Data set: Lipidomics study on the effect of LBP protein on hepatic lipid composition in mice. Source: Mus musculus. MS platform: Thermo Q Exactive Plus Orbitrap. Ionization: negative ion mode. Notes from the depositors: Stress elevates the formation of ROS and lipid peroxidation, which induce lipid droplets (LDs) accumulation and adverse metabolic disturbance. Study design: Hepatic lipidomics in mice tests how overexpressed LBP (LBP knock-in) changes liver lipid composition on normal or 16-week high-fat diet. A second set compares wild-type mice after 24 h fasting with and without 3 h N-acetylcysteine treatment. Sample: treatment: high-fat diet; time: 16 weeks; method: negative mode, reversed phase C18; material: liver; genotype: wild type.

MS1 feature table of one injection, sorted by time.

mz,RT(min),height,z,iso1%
333.133,8.42,1.3e5,-,-
839.501,8.42,1.2e5,-,-
203.058,8.42,1.1e5,-,-
907.487,8.42,7.8e4,-,-
576.860,8.42,7.6e4,-,-
1234.480,8.42,5.6e4,-,-
275.148,8.42,5.3e4,-,-
204.939,8.42,4.8e4,-,-
566.833,8.42,4.4e4,-,-
376.901,8.42,4.2e4,-,-
939.518,8.44,3.0e5,-,-
953.534,8.44,1.4e5,-,-
909.546,8.44,8.6e4,-,-
374.904,8.44,7.9e4,-,-
257.210,8.44,7.8e4,-,-
504.862,8.44,6.3e4,-,-
498.912,8.44,4.1e4,-,-
944.558,8.47,2.9e5,1,47
780.476,8.47,2.2e5,-,-
778.564,8.47,1.9e5,1,46
798.526,8.47,1.6e5,-,-
1012.544,8.47,1.2e5,-,-
372.899,8.47,7.7e4,-,-
442.891,8.47,7.0e4,-,-
316.885,8.47,6.8e4,-,-
810.519,8.47,6.1e4,-,-
253.143,8.47,4.5e4,-,-
375.875,8.47,4.4e4,-,-
240.927,8.47,4.3e4,-,-
898.477,8.49,3.4e5,1,51
1398.802,8.49,1.8e5,1,65
966.465,8.49,1.4e5,1,70
1034.453,8.49,7.0e4,-,-
892.460,8.49,7.0e4,-,-
820.462,8.49,5.4e4,-,-
317.949,8.49,5.1e4,-,-
572.850,8.49,4.8e4,-,-
404.879,8.49,4.1e4,-,-
320.884,8.51,3.5e5,-,-
299.917,8.51,2.8e5,-,-
267.071,8.51,2.3e5,-,-
243.060,8.51,2.1e5,-,-
388.871,8.51,2.0e5,-,-
540.327,8.51,1.9e5,-,-
390.868,8.51,1.8e5,-,-
549.164,8.51,1.4e5,-,-
435.891,8.51,1.2e5,-,-
503.878,8.51,8.1e4,-,-
443.829,8.51,6.6e4,-,-
225.895,8.51,6.6e4,-,-
219.843,8.51,6.4e4,-,-
424.909,8.51,6.3e4,-,-
412.849,8.51,6.1e4,-,-
269.138,8.51,4.4e4,-,-
361.887,8.51,4.4e4,-,-
207.974,8.51,3.9e4,-,-
841.517,8.54,3.1e5,-,-
258.914,8.54,2.7e5,-,-
462.875,8.54,2.1e5,-,-
384.859,8.54,1.5e5,-,-
909.504,8.54,1.5e5,-,-
316.872,8.54,8.5e4,-,-
592.833,8.54,6.3e4,-,-
207.101,8.54,4.6e4,-,-
266.019,8.54,4.5e4,-,-
411.878,8.54,4.4e4,-,-
530.863,8.56,1.1e5,-,-
897.548,8.56,9.7e4,1,54
906.543,8.56,9.2e4,-,-
300.900,8.56,5.4e4,-,-
660.820,8.56,4.6e4,-,-
325.860,8.56,4.0e4,-,-
1004.502,8.58,3.3e5,1,62
790.510,8.58,2.1e5,-,-
520.907,8.58,1.7e5,-,-
1072.489,8.58,1.3e5,-,-
998.487,8.58,1.2e5,1,60
1066.473,8.58,1.1e5,-,-
1140.477,8.58,7.6e4,-,-
436.875,8.58,6.9e4,-,-
1082.445,8.58,6.5e4,-,-
732.478,8.58,6.2e4,-,-
269.174,8.58,4.8e4,-,-
452.845,8.58,3.9e4,-,-
926.484,8.60,1.1e5,-,-
749.499,8.60,7.7e4,-,-
555.439,8.60,4.7e4,-,-
796.508,8.63,1.9e5,-,-
745.477,8.63,1.0e5,1,33
700.478,8.63,7.4e4,-,-
1055.521,8.65,3.0e5,-,-
227.091,8.65,9.0e4,-,-
996.485,8.67,3.5e5,1,61
902.517,8.67,3.3e5,-,-
934.518,8.67,2.9e5,-,-
485.345,8.67,2.1e5,-,-
212.896,8.70,3.3e5,-,-
230.027,8.70,1.7e5,-,-
221.023,8.70,1.6e5,-,-
799.545,8.70,1.5e5,-,-
239.091,8.70,1.2e5,-,-
294.177,8.70,8.8e4,-,-
298.245,8.70,8.3e4,-,-
932.463,8.72,2.3e5,1,45
964.535,8.72,1.9e5,1,79
559.469,8.72,1.4e5,-,-
860.533,8.72,1.3e5,-,-
242.174,8.72,1.2e5,-,-
211.096,8.72,1.2e5,-,-
213.075,8.72,1.2e5,-,-
229.636,8.72,8.9e4,-,-
314.240,8.72,8.1e4,-,-
307.189,8.72,7.9e4,-,-
921.552,8.74,3.4e5,-,-
908.513,8.74,3.3e5,-,-
1048.500,8.74,3.2e5,1,55
1064.472,8.74,2.1e5,1,54
935.524,8.74,2.0e5,-,-
500.364,8.74,1.7e5,-,-
970.501,8.74,1.3e5,-,-
207.064,8.74,8.6e4,-,-
271.190,8.74,7.3e4,-,-
239.901,8.76,2.2e5,-,-
1683.129,8.76,1.8e5,-,-
1002.508,8.76,1.5e5,-,-
788.517,8.79,3.1e5,-,-
1080.533,8.79,2.9e5,1,61
219.143,8.79,2.4e5,-,-
1022.503,8.79,1.9e5,1,44
1074.514,8.79,1.6e5,1,77
219.394,8.79,1.3e5,-,-
961.540,8.79,1.1e5,-,-
228.958,8.79,9.4e4,-,-
810.522,8.79,8.8e4,-,-
316.255,8.79,8.7e4,-,-
1006.527,8.81,2.3e5,-,-
230.019,8.81,1.6e5,-,-
936.529,8.81,1.5e5,-,-
799.523,8.81,1.3e5,-,-
929.531,8.81,1.1e5,-,-
335.889,8.81,9.7e4,-,-
289.883,8.81,9.4e4,-,-
832.533,8.81,9.4e4,-,-
1148.517,8.81,9.2e4,-,-
219.149,8.81,8.6e4,-,-
214.950,8.81,8.1e4,-,-
267.195,8.81,7.6e4,-,-
951.523,8.83,3.7e5,1,60
226.799,8.83,3.6e5,-,-
687.539,8.83,2.9e5,1,47
877.522,8.83,2.7e5,-,-
805.519,8.83,2.4e5,-,-
1019.509,8.83,2.1e5,1,53
945.506,8.83,1.8e5,1,46
764.551,8.83,1.7e5,-,-
379.266,8.83,1.6e5,-,-
873.506,8.83,1.2e5,-,-
1029.464,8.83,1.1e5,-,-
243.122,8.83,1.0e5,-,-
1081.477,8.83,9.5e4,-,-
236.103,8.83,8.2e4,-,-
658.397,8.83,7.4e4,-,-
221.153,8.83,7.2e4,-,-
225.958,8.83,6.8e4,-,-
341.268,8.83,5.7e4,-,-
486.348,8.83,5.6e4,-,-
479.348,8.85,3.4e5,-,-
616.494,8.85,3.3e5,1,35
699.474,8.85,3.0e5,1,49
745.479,8.85,2.2e5,1,72
829.469,8.85,2.1e5,-,-
893.490,8.85,1.7e5,1,66
459.324,8.85,1.5e5,-,-
287.221,8.85,1.4e5,-,-
362.873,8.85,1.3e5,-,-
961.478,8.85,1.3e5,-,-
505.329,8.85,1.2e5,-,-
226.964,8.85,1.2e5,-,-
1013.493,8.85,1.1e5,-,-
492.359,8.85,7.5e4,-,-
1087.494,8.85,7.2e4,-,-
440.885,8.85,6.7e4,-,-
225.111,8.85,6.6e4,-,-
270.214,8.85,6.0e4,-,-
231.122,8.85,5.4e4,-,-
242.942,8.88,3.6e5,-,-
906.610,8.88,3.2e5,-,-
367.904,8.88,2.9e5,-,-
326.901,8.88,2.4e5,-,-
299.917,8.88,2.0e5,-,-
918.477,8.88,1.6e5,-,-
892.484,8.88,1.4e5,-,-
934.450,8.88,1.4e5,-,-
388.872,8.88,1.4e5,-,-
320.884,8.88,1.3e5,-,-
333.133,8.88,1.3e5,-,-
341.107,8.88,1.2e5,-,-
203.058,8.88,1.0e5,-,-
362.938,8.88,9.5e4,-,-
243.060,8.88,9.5e4,-,-
